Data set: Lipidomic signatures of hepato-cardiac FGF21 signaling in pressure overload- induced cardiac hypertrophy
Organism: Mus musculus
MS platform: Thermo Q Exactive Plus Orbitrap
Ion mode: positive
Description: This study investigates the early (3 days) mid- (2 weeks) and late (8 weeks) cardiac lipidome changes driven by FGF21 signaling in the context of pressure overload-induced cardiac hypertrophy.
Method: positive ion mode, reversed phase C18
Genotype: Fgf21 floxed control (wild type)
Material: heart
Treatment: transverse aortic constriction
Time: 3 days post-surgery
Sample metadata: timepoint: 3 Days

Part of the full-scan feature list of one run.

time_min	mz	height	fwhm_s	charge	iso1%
11.81	856.6400	8.1e4	14	-	-
11.81	723.5107	6.7e4	24	-	-
11.81	748.5436	6.7e4	62	-	-
11.83	780.5922	1.1e6	14	1	50
11.83	790.5734	9.9e5	13	1	60
11.83	808.6358	6.0e5	18	1	27
11.83	550.6280	4.2e5	14	1	40
11.83	826.6306	2.2e5	19	1	53
11.83	813.6040	1.1e5	31	-	-
11.83	800.1058	1.0e5	17	-	-
11.83	602.5864	7.9e4	16	-	-
11.83	476.3063	6.8e4	113	-	-
11.83	256.2631	6.8e4	200	-	-
11.84	811.0970	2.2e5	22	-	-
11.84	168.1018	7.6e4	200	-	-
11.85	802.5706	6.7e4	26	-	-
11.85	872.5673	6.7e4	23	-	-
11.87	847.6721	1.3e6	30	-	-
11.87	734.6058	2.1e5	20	-	-
11.87	1204.3991	1.1e5	16	-	-
11.88	195.1224	1.5e5	10	-	-
11.88	812.5550	9.4e4	14	1	53
11.91	812.6011	5.6e5	33	-	-
11.91	826.5712	4.7e5	33	-	-
11.91	568.5570	1.7e5	9	-	-
11.91	879.5883	1.0e5	39	-	-
11.92	687.5757	1.9e5	14	-	-
11.92	922.7301	1.0e5	30	-	-
11.94	818.5653	3.4e5	14	1	54
11.95	653.6557	1.9e5	12	1	44
11.95	667.6709	1.6e5	9	1	45
11.95	752.5113	1.5e5	12	-	-
11.95	1127.2584	8.1e4	11	2	97
11.96	548.5400	1.2e6	10	1	36
11.96	686.5717	4.1e5	16	-	-
11.96	195.1225	1.5e5	6	-	-
11.96	564.3841	1.2e5	15	-	-
11.96	564.1334	8.7e4	14	2	102
11.96	625.6240	7.2e4	8	-	-
11.98	770.5707	4.8e5	13	1	46
11.98	588.5322	2.7e5	10	1	37
11.98	846.6002	1.6e5	13	1	59
11.98	624.6037	1.5e5	10	1	53
11.98	610.5881	1.3e5	10	1	42
11.99	821.5878	1.2e6	12	1	28
12.00	878.5856	1.6e5	42	-	-
12.02	751.8434	1.3e5	16	3	146
12.03	842.5671	2.5e5	13	1	46
12.05	896.5797	1.2e5	29	-	-
12.05	844.6048	6.8e4	31	-	-
12.08	195.1226	1.6e5	12	-	-
12.09	895.5760	2.2e5	35	-	-
12.09	388.2115	7.2e4	82	-	-
12.13	860.6140	1.4e5	17	1	51
12.13	575.5038	9.7e4	10	-	-
12.14	610.5412	1.4e6	10	1	39
12.14	615.4964	9.9e5	8	1	35
12.14	313.2733	1.9e5	14	-	-
12.14	868.5571	8.6e4	33	1	67
12.14	650.4868	7.4e4	15	2	69
12.15	838.6321	1.5e6	19	1	52
12.15	631.4702	2.5e5	9	1	43
12.15	638.5723	1.6e5	11	1	42
12.21	760.6226	7.4e4	32	-	-
12.22	864.6478	6.6e5	25	1	56
12.23	730.5755	7.7e5	16	1	44
12.25	804.5907	2.9e5	14	1	52
12.25	742.5365	2.7e5	15	1	46
12.25	764.5201	7.6e4	15	1	54
12.28	195.1226	1.6e5	27	-	-
12.29	837.6179	3.7e5	29	-	-
12.29	921.5920	8.0e4	21	-	-
12.31	872.6854	1.6e5	31	1	54
12.31	799.6409	7.4e4	37	-	-
12.34	836.6142	7.1e5	27	-	-
12.39	778.5757	1.3e6	15	1	45
12.41	800.5569	2.0e5	15	1	52
12.42	664.5877	3.7e5	11	-	-
12.43	657.4858	4.3e5	12	1	41
12.43	678.6034	1.9e5	11	1	48
12.43	720.6504	1.3e5	11	1	49
12.45	339.2889	1.4e5	13	-	-
12.45	619.5298	9.9e4	11	1	42
12.45	1233.0713	7.0e4	6	1	78
12.46	756.6354	3.4e5	12	1	53
12.46	665.5912	1.6e5	11	-	-
12.46	337.2731	1.1e5	14	-	-
12.46	601.5195	1.1e5	12	1	42
12.46	738.6245	1.1e5	10	-	-
12.48	693.6872	3.6e5	11	1	48
12.48	651.6401	1.4e5	11	1	45
12.49	614.5487	1.1e6	10	1	39
12.49	679.6716	4.4e5	11	1	45
12.49	778.6167	3.4e5	12	1	45
12.49	630.5223	9.3e4	10	-	-
12.51	650.6198	7.3e5	11	1	41
12.51	636.6040	5.7e5	11	1	38
12.51	665.6557	7.4e4	10	-	-
12.52	783.6361	1.6e5	19	-	-
12.53	763.6603	1.5e5	17	-	-
